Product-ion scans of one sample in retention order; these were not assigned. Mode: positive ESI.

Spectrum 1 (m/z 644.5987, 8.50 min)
121.015 : 100;
391.308 : 69;
137.010 : 63;
153.005 : 33;
373.297 : 30;
392.309 : 27;
171.016 : 21;
644.592 : 17;
625.577 : 15;
155.021 : 12;
123.012 : 11;
184.075 : 11;
374.301 : 9;
641.439 : 9;
393.312 : 8;
122.016 : 8;
138.011 : 6;
626.584 : 6;
154.006 : 5;
642.459 : 5;
642.503 : 5;
139.005 : 4;
172.017 : 3;
407.301 : 3;
389.291 : 3;
641.555 : 3;
119.000 : 3;
115.078 : 3;
394.314 : 3;
104.985 : 2;
139.026 : 2;
371.276 : 2;
140.068 : 2;
189.077 : 2;
627.590 : 2;
117.090 : 2

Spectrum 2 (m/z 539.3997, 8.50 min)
539.394 : 100;
269.287 : 70;
270.285 : 43;
97.103 : 42;
83.086 : 26;
537.383 : 24;
252.270 : 22;
111.119 : 19;
69.071 : 17;
125.133 : 16;
497.386 : 14;
350.779 : 10;
153.005 : 10;
264.268 : 10;
71.087 : 9;
282.281 : 8;
271.285 : 8;
95.086 : 8;
284.291 : 7;
137.010 : 7;
355.071 : 7;
525.404 : 7;
537.267 : 7;
288.297 : 7;
123.045 : 7;
536.403 : 7;
216.988 : 6;
350.284 : 6;
523.403 : 6;
265.273 : 6;
115.077 : 6;
121.104 : 6;
205.072 : 5;
359.783 : 5;
207.033 : 5;
343.146 : 5

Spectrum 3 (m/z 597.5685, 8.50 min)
595.549 : 100;
597.566 : 98;
579.555 : 51;
577.542 : 46;
595.441 : 37;
595.385 : 28;
578.547 : 24;
580.556 : 24;
325.259 : 15;
111.118 : 11;
109.102 : 11;
164.986 : 10;
331.311 : 9;
117.075 : 9;
343.264 : 9;
194.997 : 9;
594.438 : 9;
99.065 : 8;
77.006 : 8;
247.244 : 8;
83.086 : 8;
85.104 : 7;
184.075 : 7;
333.206 : 7;
581.477 : 7;
294.282 : 7;
161.067 : 6;
95.088 : 6;
317.248 : 6;
124.081 : 6;
149.133 : 6;
233.179 : 6;
317.176 : 6;
319.227 : 6;
71.074 : 6;
197.015 : 6

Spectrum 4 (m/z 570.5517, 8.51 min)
284.296 : 100;
266.287 : 92;
567.429 : 42;
568.391 : 41;
568.430 : 41;
280.300 : 30;
267.292 : 30;
305.248 : 23;
285.300 : 21;
313.295 : 19;
557.302 : 19;
552.541 : 18;
302.308 : 17;
184.076 : 16;
568.551 : 15;
315.276 : 15;
553.434 : 15;
77.006 : 14;
567.560 : 13;
251.243 : 13;
253.019 : 13;
81.072 : 13;
331.304 : 12;
280.264 : 12;
513.403 : 11;
109.104 : 11;
265.280 : 11;
214.988 : 11;
313.270 : 10;
552.444 : 10;
95.087 : 10;
282.285 : 10;
271.033 : 10;
137.137 : 9;
345.216 : 9;
293.254 : 9

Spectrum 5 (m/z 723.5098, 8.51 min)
723.503 : 100;
721.490 : 56;
184.074 : 53;
117.093 : 27;
133.087 : 26;
89.061 : 19;
391.309 : 19;
721.566 : 17;
475.400 : 17;
223.122 : 16;
175.135 : 16;
720.477 : 14;
385.234 : 13;
188.105 : 11;
720.540 : 11;
205.113 : 10;
538.521 : 10;
476.405 : 10;
121.015 : 10;
210.117 : 9;
115.075 : 9;
177.115 : 9;
101.060 : 9;
392.306 : 8;
137.012 : 8;
144.079 : 8;
233.179 : 8;
185.079 : 8;
124.082 : 8;
87.045 : 8;
131.072 : 7;
457.388 : 7;
666.486 : 7;
361.310 : 7;
102.070 : 7;
542.492 : 7

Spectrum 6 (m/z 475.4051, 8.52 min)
121.015 : 100;
137.010 : 73;
153.005 : 32;
171.016 : 18;
122.015 : 14;
155.021 : 13;
138.010 : 10;
205.110 : 9;
139.007 : 9;
154.006 : 8;
123.012 : 8;
119.000 : 8;
155.004 : 7;
473.394 : 7;
172.016 : 6;
221.103 : 5;
223.121 : 5;
239.116 : 5;
391.308 : 4;
173.013 : 3;
104.983 : 3;
119.999 : 3;
203.095 : 3;
193.071 : 2;
206.111 : 2;
373.298 : 2;
472.379 : 2;
179.001 : 2;
95.087 : 2;
207.103 : 2;
240.119 : 2;
157.017 : 2;
251.048 : 2;
135.031 : 2;
197.015 : 2;
134.993 : 2

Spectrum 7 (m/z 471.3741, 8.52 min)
137.010 : 100;
153.005 : 55;
121.015 : 35;
171.015 : 29;
155.021 : 16;
221.106 : 16;
239.115 : 14;
118.999 : 13;
471.374 : 11;
138.012 : 10;
134.994 : 9;
203.093 : 7;
205.107 : 7;
154.005 : 6;
122.016 : 5;
173.046 : 5;
177.042 : 4;
139.008 : 4;
97.103 : 4;
223.121 : 4;
172.017 : 3;
453.361 : 3;
240.117 : 3;
391.306 : 3;
175.062 : 3;
151.027 : 3;
469.383 : 3;
189.077 : 3;
469.339 : 2;
222.105 : 2;
173.016 : 2;
205.078 : 2;
197.016 : 2;
135.032 : 2;
179.003 : 2;
157.018 : 2

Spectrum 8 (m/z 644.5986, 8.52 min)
121.015 : 100;
391.308 : 82;
137.010 : 60;
153.005 : 38;
373.298 : 29;
392.312 : 28;
171.016 : 27;
644.595 : 22;
625.580 : 17;
122.015 : 12;
184.075 : 11;
374.301 : 11;
393.308 : 11;
641.433 : 9;
123.013 : 8;
138.010 : 8;
155.021 : 7;
626.581 : 7;
641.479 : 7;
154.006 : 6;
642.436 : 5;
139.010 : 5;
627.581 : 4;
375.303 : 4;
642.478 : 4;
407.304 : 4;
394.312 : 3;
389.298 : 3;
119.000 : 3;
117.093 : 2;
133.088 : 2;
408.308 : 2;
339.232 : 2;
376.299 : 2;
140.007 : 2;
101.060 : 2

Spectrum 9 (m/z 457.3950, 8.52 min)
121.015 : 100;
137.010 : 77;
153.005 : 29;
118.999 : 17;
171.016 : 17;
155.021 : 15;
122.016 : 11;
138.010 : 9;
123.013 : 8;
205.110 : 6;
139.008 : 5;
154.006 : 5;
104.986 : 5;
172.014 : 4;
119.999 : 4;
75.028 : 3;
223.123 : 3;
173.013 : 3;
156.999 : 3;
455.354 : 3;
122.994 : 2;
161.046 : 2;
83.088 : 2;
224.117 : 2;
135.031 : 2;
175.064 : 2;
373.299 : 2;
184.076 : 2;
189.076 : 2;
69.047 : 1;
173.044 : 1;
109.104 : 1;
203.094 : 1;
236.131 : 1;
347.151 : 1;
151.023 : 1

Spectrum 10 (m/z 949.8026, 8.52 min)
475.403 : 100;
476.405 : 38;
457.392 : 29;
477.403 : 13;
458.395 : 13;
601.487 : 12;
769.675 : 10;
602.492 : 8;
770.681 : 7;
475.338 : 5;
391.310 : 4;
473.361 : 4;
473.292 : 4;
497.388 : 4;
205.109 : 4;
459.392 : 3;
603.482 : 3;
471.329 : 3;
474.359 : 3;
477.353 : 3;
619.550 : 3;
511.359 : 3;
471.353 : 3;
121.015 : 3;
947.586 : 3;
117.093 : 2;
184.075 : 2;
496.369 : 2;
478.402 : 2;
771.674 : 2;
459.343 : 2;
239.115 : 2;
915.765 : 2;
223.124 : 2;
221.106 : 2;
474.287 : 2

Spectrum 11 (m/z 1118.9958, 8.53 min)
475.402 : 100;
643.591 : 99;
644.593 : 55;
769.677 : 37;
476.406 : 35;
457.392 : 26;
625.579 : 24;
770.677 : 24;
645.593 : 21;
477.401 : 14;
496.362 : 12;
771.680 : 11;
937.865 : 11;
938.866 : 10;
626.585 : 10;
458.399 : 9;
1081.955 : 9;
1083.954 : 7;
641.480 : 7;
1082.966 : 7;
391.310 : 7;
939.864 : 5;
643.487 : 5;
646.597 : 5;
772.682 : 5;
845.671 : 5;
1116.832 : 5;
497.365 : 5;
1084.956 : 5;
627.576 : 4;
1115.894 : 4;
1116.881 : 4;
459.395 : 4;
644.439 : 4;
1117.113 : 3;
846.691 : 3

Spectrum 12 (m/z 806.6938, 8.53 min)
184.075 : 100;
497.384 : 42;
332.296 : 42;
498.385 : 15;
333.296 : 12;
769.675 : 10;
804.539 : 10;
475.404 : 9;
185.079 : 8;
802.593 : 7;
133.087 : 7;
786.529 : 6;
803.600 : 6;
499.388 : 5;
175.137 : 5;
101.062 : 5;
803.555 : 5;
117.093 : 5;
787.527 : 4;
804.608 : 4;
476.403 : 4;
385.235 : 4;
770.676 : 3;
177.116 : 3;
166.091 : 3;
749.440 : 3;
124.083 : 3;
221.137 : 2;
566.538 : 2;
86.098 : 2;
751.461 : 2;
89.060 : 2;
331.265 : 2;
335.295 : 2;
329.247 : 2;
334.311 : 2

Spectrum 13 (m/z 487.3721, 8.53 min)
137.010 : 100;
153.005 : 74;
171.016 : 41;
467.338 : 29;
121.014 : 26;
487.377 : 26;
485.382 : 26;
139.007 : 22;
239.115 : 18;
221.108 : 18;
118.998 : 14;
203.093 : 14;
155.003 : 12;
155.019 : 11;
138.010 : 10;
173.014 : 9;
323.241 : 9;
469.349 : 9;
468.344 : 9;
109.103 : 9;
223.119 : 7;
205.108 : 7;
134.995 : 7;
371.280 : 6;
473.387 : 6;
95.087 : 6;
287.151 : 5;
154.005 : 5;
325.263 : 5;
169.041 : 5;
245.231 : 5;
484.379 : 5;
187.067 : 5;
389.296 : 4;
140.007 : 4;
157.019 : 4

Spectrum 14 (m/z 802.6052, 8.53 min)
184.075 : 100;
497.385 : 13;
332.296 : 11;
802.602 : 8;
117.093 : 7;
185.078 : 6;
475.400 : 6;
133.088 : 5;
800.575 : 4;
498.393 : 4;
786.531 : 4;
385.237 : 3;
89.060 : 3;
787.529 : 2;
476.405 : 2;
175.136 : 2;
144.077 : 2;
177.118 : 2;
469.351 : 2;
800.520 : 2;
799.531 : 2;
799.621 : 2;
146.095 : 2;
799.585 : 1;
194.997 : 1;
124.081 : 1;
798.579 : 1;
477.402 : 1;
233.177 : 1;
101.061 : 1;
470.342 : 1;
457.395 : 1;
769.680 : 1

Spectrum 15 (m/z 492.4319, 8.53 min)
137.010 : 100;
121.015 : 91;
153.006 : 51;
205.110 : 44;
171.016 : 35;
139.007 : 34;
239.114 : 28;
155.002 : 24;
221.108 : 23;
203.092 : 21;
155.020 : 18;
138.010 : 16;
475.404 : 15;
223.116 : 15;
122.015 : 14;
371.285 : 14;
389.296 : 14;
489.391 : 14;
118.999 : 13;
476.409 : 12;
222.107 : 11;
490.385 : 11;
373.299 : 10;
392.307 : 10;
95.087 : 9;
458.392 : 9;
241.113 : 8;
154.003 : 7;
254.250 : 7;
123.010 : 7;
204.096 : 6;
173.010 : 6;
391.312 : 6;
471.350 : 6;
156.018 : 6;
189.080 : 6

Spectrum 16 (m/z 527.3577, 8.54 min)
525.342 : 100;
527.354 : 75;
507.418 : 34;
525.427 : 21;
508.422 : 16;
509.405 : 9;
510.402 : 5;
439.319 : 4;
137.011 : 4;
271.129 : 4;
121.016 : 3;
511.399 : 3;
83.087 : 2;
440.321 : 2;
171.017 : 2;
437.339 : 2;
153.005 : 2;
283.265 : 2;
221.103 : 2;
512.424 : 2;
511.344 : 2;
118.998 : 2;
272.126 : 2;
135.118 : 1;
184.073 : 1;
471.353 : 1;
524.339 : 1;
109.105 : 1;
205.111 : 1;
187.061 : 1;
121.103 : 1;
209.085 : 1;
149.133 : 1;
197.085 : 1;
97.101 : 1;
239.115 : 1

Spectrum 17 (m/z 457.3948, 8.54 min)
121.015 : 100;
137.010 : 56;
153.005 : 28;
119.000 : 13;
171.016 : 12;
155.019 : 12;
138.011 : 9;
122.015 : 9;
123.013 : 8;
205.109 : 6;
139.008 : 4;
122.995 : 4;
223.121 : 4;
173.012 : 3;
104.984 : 3;
154.004 : 3;
138.988 : 3;
151.028 : 2;
455.347 : 2;
172.015 : 2;
391.307 : 2;
239.113 : 2;
175.060 : 2;
221.104 : 2;
455.280 : 2;
75.027 : 2;
160.036 : 2;
389.292 : 1;
293.144 : 1;
437.362 : 1;
374.313 : 1;
109.103 : 1;
159.031 : 1;
169.037 : 1;
373.304 : 1;
219.094 : 1

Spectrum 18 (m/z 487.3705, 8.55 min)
137.010 : 100;
153.005 : 44;
485.380 : 37;
171.015 : 33;
221.107 : 23;
139.006 : 22;
239.115 : 21;
121.014 : 20;
155.021 : 18;
469.354 : 17;
119.000 : 16;
173.012 : 16;
203.091 : 13;
155.002 : 12;
138.010 : 11;
467.342 : 9;
81.071 : 8;
154.004 : 7;
134.995 : 6;
221.042 : 6;
470.361 : 6;
323.241 : 5;
93.072 : 5;
95.087 : 5;
240.117 : 5;
77.007 : 5;
484.448 : 5;
371.288 : 5;
122.015 : 4;
140.004 : 4;
135.119 : 4;
468.345 : 4;
175.065 : 4;
303.233 : 4;
204.096 : 4;
241.107 : 4

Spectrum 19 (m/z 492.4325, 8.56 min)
121.015 : 100;
137.010 : 87;
153.005 : 35;
171.017 : 35;
205.109 : 23;
489.393 : 20;
221.106 : 19;
138.012 : 18;
203.093 : 16;
122.015 : 16;
173.011 : 16;
223.119 : 15;
239.116 : 15;
123.012 : 14;
139.006 : 13;
155.018 : 13;
475.400 : 13;
154.005 : 12;
118.999 : 11;
490.388 : 11;
155.005 : 11;
371.283 : 10;
172.016 : 10;
206.111 : 9;
457.393 : 9;
241.111 : 8;
391.308 : 8;
476.406 : 7;
389.291 : 7;
83.086 : 7;
240.117 : 7;
222.107 : 6;
254.252 : 6;
373.296 : 6;
95.088 : 5;
157.014 : 5

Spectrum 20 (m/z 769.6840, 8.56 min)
769.677 : 100;
184.075 : 37;
179.003 : 24;
194.998 : 18;
117.093 : 9;
435.280 : 8;
229.005 : 8;
197.013 : 8;
213.008 : 7;
281.110 : 6;
263.096 : 6;
164.987 : 6;
210.994 : 5;
177.115 : 5;
133.089 : 5;
449.294 : 5;
441.301 : 5;
115.077 : 4;
180.983 : 4;
267.093 : 4;
89.060 : 4;
175.134 : 4;
101.060 : 4;
249.082 : 4;
180.001 : 4;
436.279 : 4;
417.270 : 3;
195.997 : 3;
767.479 : 2;
282.114 : 2;
517.399 : 2;
124.082 : 2;
450.306 : 2;
87.046 : 2;
385.240 : 2;
198.014 : 2

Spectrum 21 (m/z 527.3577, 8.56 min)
525.342 : 100;
527.353 : 81;
507.421 : 37;
525.427 : 33;
508.420 : 17;
509.409 : 9;
137.010 : 8;
121.016 : 5;
510.405 : 5;
271.132 : 5;
153.003 : 4;
97.102 : 4;
509.354 : 3;
511.356 : 3;
511.397 : 3;
437.338 : 3;
439.326 : 3;
151.148 : 2;
283.265 : 2;
155.018 : 2;
512.415 : 2;
109.105 : 2;
95.089 : 2;
184.079 : 2;
172.017 : 2;
135.078 : 2;
510.357 : 2;
484.357 : 2;
155.001 : 1;
287.121 : 1;
261.094 : 1;
274.134 : 1;
269.285 : 1;
275.130 : 1;
438.348 : 1;
350.282 : 1

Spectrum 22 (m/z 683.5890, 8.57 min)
353.288 : 100;
354.290 : 27;
407.304 : 12;
121.015 : 9;
391.309 : 9;
643.589 : 9;
137.010 : 8;
408.306 : 6;
153.005 : 6;
355.289 : 6;
389.294 : 5;
373.299 : 5;
392.311 : 4;
680.561 : 4;
133.088 : 4;
681.533 : 4;
359.786 : 3;
644.594 : 3;
359.281 : 3;
117.093 : 3;
681.493 : 3;
681.461 : 3;
89.061 : 3;
184.072 : 3;
681.579 : 3;
625.581 : 3;
409.302 : 3;
667.606 : 2;
171.016 : 2;
390.290 : 2;
350.284 : 2;
649.580 : 2;
680.449 : 2;
681.405 : 2;
393.311 : 2;
368.289 : 1

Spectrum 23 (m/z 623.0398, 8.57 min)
623.034 : 100;
121.015 : 85;
184.076 : 64;
540.009 : 60;
137.010 : 56;
391.308 : 36;
153.005 : 26;
477.992 : 19;
393.972 : 16;
558.017 : 15;
171.016 : 13;
373.298 : 13;
541.013 : 11;
415.972 : 10;
475.997 : 10;
621.436 : 9;
455.993 : 7;
413.980 : 7;
353.289 : 6;
122.015 : 6;
138.012 : 6;
155.023 : 5;
345.207 : 5;
619.455 : 5;
392.314 : 5;
478.983 : 5;
351.961 : 4;
125.001 : 4;
123.011 : 4;
373.966 : 4

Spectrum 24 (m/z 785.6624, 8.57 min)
184.076 : 100;
783.655 : 12;
785.652 : 11;
117.091 : 8;
175.135 : 8;
769.681 : 8;
177.113 : 7;
233.177 : 7;
782.578 : 6;
783.566 : 6;
133.088 : 5;
185.080 : 5;
770.680 : 4;
89.060 : 4;
186.124 : 4;
783.523 : 4;
770.530 : 3;
215.148 : 3;
221.141 : 3;
115.078 : 3;
87.045 : 3;
157.124 : 3;
767.617 : 3;
124.082 : 3;
385.236 : 3;
429.285 : 2;
146.096 : 2;
166.091 : 2;
768.620 : 2;
450.291 : 2;
179.007 : 2;
782.191 : 2;
417.346 : 2;
533.393 : 2;
723.481 : 2;
108.084 : 2

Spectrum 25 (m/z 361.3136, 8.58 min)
149.024 : 100;
179.003 : 35;
193.018 : 21;
197.014 : 21;
211.029 : 19;
194.999 : 19;
227.024 : 18;
209.014 : 17;
210.989 : 14;
213.007 : 14;
209.052 : 10;
193.055 : 9;
180.005 : 8;
122.059 : 6;
121.031 : 6;
121.102 : 5;
105.071 : 4;
165.051 : 4;
167.035 : 4;
229.005 : 4;
96.087 : 4;
150.028 : 4

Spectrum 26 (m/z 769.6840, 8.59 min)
769.677 : 100;
184.076 : 41;
179.003 : 27;
194.999 : 11;
117.092 : 10;
133.088 : 7;
197.013 : 7;
435.285 : 7;
164.987 : 6;
180.981 : 6;
177.115 : 6;
180.002 : 5;
213.007 : 5;
267.093 : 5;
441.303 : 5;
417.269 : 5;
180.996 : 5;
175.136 : 5;
124.083 : 5;
449.297 : 5;
89.061 : 5;
115.077 : 4;
249.080 : 4;
229.003 : 4;
281.109 : 4;
101.062 : 4;
210.993 : 3;
195.997 : 3;
198.996 : 3;
263.099 : 3;
517.395 : 3;
196.979 : 3;
297.099 : 3;
87.045 : 2;
767.509 : 2;
233.176 : 2

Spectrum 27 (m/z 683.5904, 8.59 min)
353.287 : 100;
354.290 : 27;
407.303 : 16;
389.292 : 10;
137.011 : 9;
391.309 : 9;
643.592 : 9;
681.557 : 5;
359.286 : 5;
350.277 : 5;
680.551 : 5;
133.087 : 5;
355.287 : 4;
117.092 : 4;
121.016 : 4;
153.005 : 4;
644.592 : 3;
667.593 : 3;
408.304 : 3;
373.300 : 3;
681.421 : 3;
392.308 : 3;
115.077 : 3;
680.481 : 3;
681.478 : 3;
625.581 : 3;
175.135 : 2;
124.082 : 2;
184.076 : 2;
171.016 : 2;
374.302 : 2;
359.784 : 2;
177.112 : 2;
89.061 : 2;
667.514 : 2;
233.172 : 2

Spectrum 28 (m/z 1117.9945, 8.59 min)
643.590 : 100;
475.403 : 83;
644.594 : 48;
476.403 : 32;
769.676 : 29;
457.391 : 27;
625.584 : 21;
645.594 : 19;
770.682 : 18;
477.401 : 11;
458.394 : 11;
626.587 : 10;
771.685 : 10;
496.357 : 10;
937.866 : 7;
1114.891 : 7;
391.307 : 6;
1083.962 : 6;
641.481 : 6;
1115.874 : 5;
938.867 : 5;
1082.967 : 5;
459.395 : 5;
1081.954 : 5;
497.360 : 4;
642.487 : 4;
643.486 : 3;
939.866 : 3;
478.404 : 3;
646.587 : 3;
373.295 : 3;
772.674 : 3;
646.620 : 3;
498.364 : 3;
392.306 : 2;
627.594 : 2

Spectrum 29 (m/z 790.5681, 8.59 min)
184.074 : 100;
788.548 : 35;
790.564 : 25;
175.135 : 13;
788.623 : 12;
787.597 : 10;
787.537 : 10;
787.673 : 10;
786.603 : 9;
786.532 : 9;
117.092 : 7;
133.087 : 7;
233.176 : 6;
787.041 : 6;
185.078 : 6;
770.534 : 5;
177.115 : 5;
769.682 : 5;
770.672 : 4;
166.092 : 4;
291.220 : 4;
89.060 : 3;
497.381 : 3;
186.127 : 3;
115.078 : 3;
788.465 : 3;
788.042 : 3;
210.116 : 3;
787.426 : 3;
461.364 : 3;
221.135 : 3;
771.672 : 2;
232.134 : 2;
173.119 : 2;
457.329 : 2;
385.251 : 2

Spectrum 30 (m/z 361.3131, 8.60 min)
149.025 : 100;
193.017 : 39;
179.005 : 37;
194.999 : 29;
209.015 : 28;
211.031 : 25;
193.054 : 21;
227.026 : 17;
210.995 : 16;
212.033 : 12;
197.012 : 11;
248.173 : 11;
167.036 : 10;
195.997 : 10;
180.002 : 9;
122.065 : 9;
95.085 : 8;
211.992 : 8;
194.020 : 8;
150.092 : 8;
213.004 : 7;
79.023 : 7;
164.069 : 6;
209.048 : 6;
121.026 : 6;
229.004 : 6;
178.087 : 6;
151.031 : 5

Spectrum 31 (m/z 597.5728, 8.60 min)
595.414 : 100;
579.558 : 75;
345.284 : 48;
580.567 : 47;
595.548 : 46;
179.000 : 41;
184.076 : 34;
577.534 : 34;
197.013 : 31;
117.076 : 28;
194.999 : 27;
111.062 : 24;
581.477 : 24;
331.229 : 23;
95.087 : 21;
193.016 : 21;
121.104 : 20;
594.380 : 20;
229.008 : 19;
131.090 : 18;
333.172 : 18;
327.270 : 18;
99.066 : 17;
333.197 : 17;
332.198 : 17;
594.566 : 17;
137.013 : 17;
101.061 : 16;
251.052 : 16;
578.535 : 16;
265.178 : 15;
77.007 : 15;
294.309 : 15;
513.389 : 15;
527.364 : 15;
83.086 : 14

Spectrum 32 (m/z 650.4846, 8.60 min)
184.075 : 100;
647.483 : 12;
185.077 : 9;
648.464 : 9;
101.060 : 8;
117.094 : 7;
647.409 : 7;
137.011 : 6;
648.610 : 6;
102.067 : 6;
635.526 : 6;
339.231 : 5;
175.135 : 5;
171.014 : 5;
264.276 : 5;
81.032 : 5;
133.086 : 5;
177.114 : 4;
269.153 : 4;
385.233 : 4;
270.152 : 4;
95.087 : 4;
262.252 : 4;
340.241 : 3;
587.428 : 3;
153.004 : 3;
115.075 : 3;
647.340 : 3;
329.172 : 3;
648.362 : 3;
647.562 : 3;
124.088 : 3;
407.256 : 2;
323.236 : 2;
389.289 : 2;
181.088 : 2

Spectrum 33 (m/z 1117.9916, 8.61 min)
643.590 : 100;
475.402 : 86;
644.595 : 50;
769.678 : 38;
457.392 : 30;
476.405 : 28;
770.683 : 27;
625.577 : 26;
645.593 : 23;
641.480 : 12;
458.396 : 12;
477.405 : 9;
496.365 : 9;
771.685 : 8;
1114.884 : 8;
1081.963 : 7;
626.585 : 7;
1115.884 : 7;
937.860 : 7;
938.860 : 6;
1082.956 : 5;
1083.961 : 5;
627.588 : 5;
391.316 : 4;
459.388 : 4;
497.364 : 4;
643.488 : 3;
939.868 : 3;
642.483 : 3;
373.307 : 3;
646.601 : 3;
644.425 : 3;
1084.939 : 3;
845.679 : 3;
478.403 : 3;
223.122 : 2

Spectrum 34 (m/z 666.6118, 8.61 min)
391.308 : 100;
121.015 : 93;
137.010 : 62;
643.588 : 43;
373.299 : 37;
153.005 : 32;
184.076 : 28;
663.479 : 27;
393.307 : 24;
171.016 : 22;
392.310 : 20;
374.302 : 19;
644.591 : 19;
625.576 : 16;
155.021 : 14;
122.016 : 13;
651.520 : 10;
645.596 : 10;
664.481 : 9;
175.136 : 8;
123.011 : 8;
407.305 : 8;
626.577 : 7;
138.012 : 7;
117.093 : 7;
394.307 : 6;
133.088 : 6;
311.298 : 6;
157.019 : 5;
131.070 : 5;
429.097 : 5;
333.284 : 4;
662.948 : 4;
649.515 : 4;
210.122 : 4;
627.578 : 4

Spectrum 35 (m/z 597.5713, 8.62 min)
597.566 : 100;
595.424 : 56;
579.553 : 27;
580.560 : 24;
303.195 : 14;
594.431 : 12;
229.013 : 10;
179.001 : 9;
95.088 : 9;
578.546 : 9;
333.207 : 9;
594.398 : 9;
595.323 : 9;
313.289 : 9;
117.041 : 8;
265.276 : 8;
332.312 : 8;
194.996 : 8;
317.204 : 8;
291.198 : 7;
367.265 : 7;
184.075 : 7;
581.425 : 7;
117.073 : 7;
133.101 : 7;
100.062 : 6;
345.279 : 6;
346.282 : 6;
595.547 : 6;
125.133 : 6;
131.092 : 6;
99.066 : 6;
237.117 : 6;
438.824 : 6;
265.185 : 6;
295.283 : 6

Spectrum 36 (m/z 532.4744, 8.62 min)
532.473 : 100;
529.360 : 66;
530.359 : 58;
529.418 : 44;
179.003 : 26;
137.009 : 23;
194.998 : 17;
437.341 : 17;
341.272 : 12;
265.147 : 12;
196.977 : 11;
513.387 : 11;
223.125 : 11;
350.278 : 10;
213.009 : 10;
269.286 : 10;
153.003 : 9;
515.417 : 9;
214.991 : 9;
83.087 : 9;
370.320 : 8;
121.014 : 8;
197.012 : 8;
530.503 : 7;
514.422 : 7;
475.399 : 6;
210.992 : 6;
391.316 : 6;
182.960 : 6;
149.138 : 6;
359.788 : 6;
473.365 : 6;
196.001 : 5;
239.116 : 5;
389.295 : 5;
516.521 : 5

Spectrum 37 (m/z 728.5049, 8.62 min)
184.075 : 100;
728.497 : 85;
475.402 : 78;
725.509 : 74;
726.513 : 71;
133.087 : 64;
117.093 : 63;
476.405 : 43;
233.177 : 39;
177.115 : 37;
175.134 : 31;
457.392 : 31;
186.125 : 27;
89.061 : 25;
215.146 : 24;
458.397 : 22;
725.611 : 22;
144.076 : 21;
115.078 : 21;
146.095 : 19;
391.310 : 17;
87.046 : 17;
188.106 : 14;
124.081 : 14;
155.100 : 13;
724.505 : 13;
221.145 : 12;
291.221 : 11;
204.158 : 11;
146.112 : 10;
166.093 : 10;
725.378 : 10;
101.062 : 10;
205.106 : 9;
389.255 : 9;
524.413 : 9

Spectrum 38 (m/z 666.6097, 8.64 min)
121.015 : 100;
391.309 : 64;
137.010 : 55;
643.594 : 30;
153.005 : 30;
373.298 : 22;
392.309 : 22;
663.483 : 19;
374.302 : 19;
184.075 : 18;
171.015 : 17;
663.448 : 16;
122.014 : 15;
644.592 : 14;
393.308 : 13;
124.083 : 13;
117.091 : 12;
664.462 : 10;
138.009 : 8;
101.062 : 8;
89.061 : 8;
175.135 : 7;
625.576 : 7;
645.596 : 7;
133.088 : 7;
333.281 : 7;
407.303 : 6;
118.998 : 6;
646.590 : 6;
651.518 : 6;
626.586 : 5;
155.023 : 5;
123.012 : 5;
166.092 : 5;
649.527 : 5;
394.316 : 4

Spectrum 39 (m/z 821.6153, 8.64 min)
184.075 : 100;
821.610 : 62;
818.590 : 61;
497.383 : 53;
819.603 : 42;
817.579 : 28;
819.525 : 25;
175.135 : 21;
117.092 : 19;
233.177 : 18;
133.087 : 17;
185.082 : 11;
802.602 : 9;
115.078 : 8;
803.603 : 8;
800.590 : 8;
511.371 : 7;
101.063 : 6;
801.580 : 6;
177.116 : 6;
168.110 : 6;
580.555 : 6;
413.270 : 5;
232.128 : 5;
81.032 : 5;
87.047 : 5;
124.083 : 5;
146.094 : 5;
215.144 : 5;
347.290 : 5;
99.082 : 5;
229.149 : 4;
221.140 : 4;
244.166 : 4;
498.384 : 4;
800.651 : 4

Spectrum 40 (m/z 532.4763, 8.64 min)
532.470 : 100;
529.358 : 70;
137.011 : 46;
530.359 : 41;
529.427 : 40;
530.399 : 27;
171.014 : 23;
195.000 : 20;
214.987 : 17;
179.001 : 16;
121.015 : 15;
153.006 : 15;
95.087 : 13;
205.111 : 13;
303.231 : 12;
269.283 : 11;
182.961 : 10;
223.119 : 10;
213.009 : 10;
475.402 : 10;
473.362 : 9;
530.504 : 9;
359.281 : 8;
515.409 : 8;
233.153 : 8;
111.119 : 8;
530.304 : 8;
437.336 : 7;
107.088 : 7;
195.064 : 7;
359.789 : 7;
189.075 : 6;
210.997 : 6;
212.970 : 6;
345.243 : 6;
196.979 : 6

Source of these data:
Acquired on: maXis
Run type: blank
Project: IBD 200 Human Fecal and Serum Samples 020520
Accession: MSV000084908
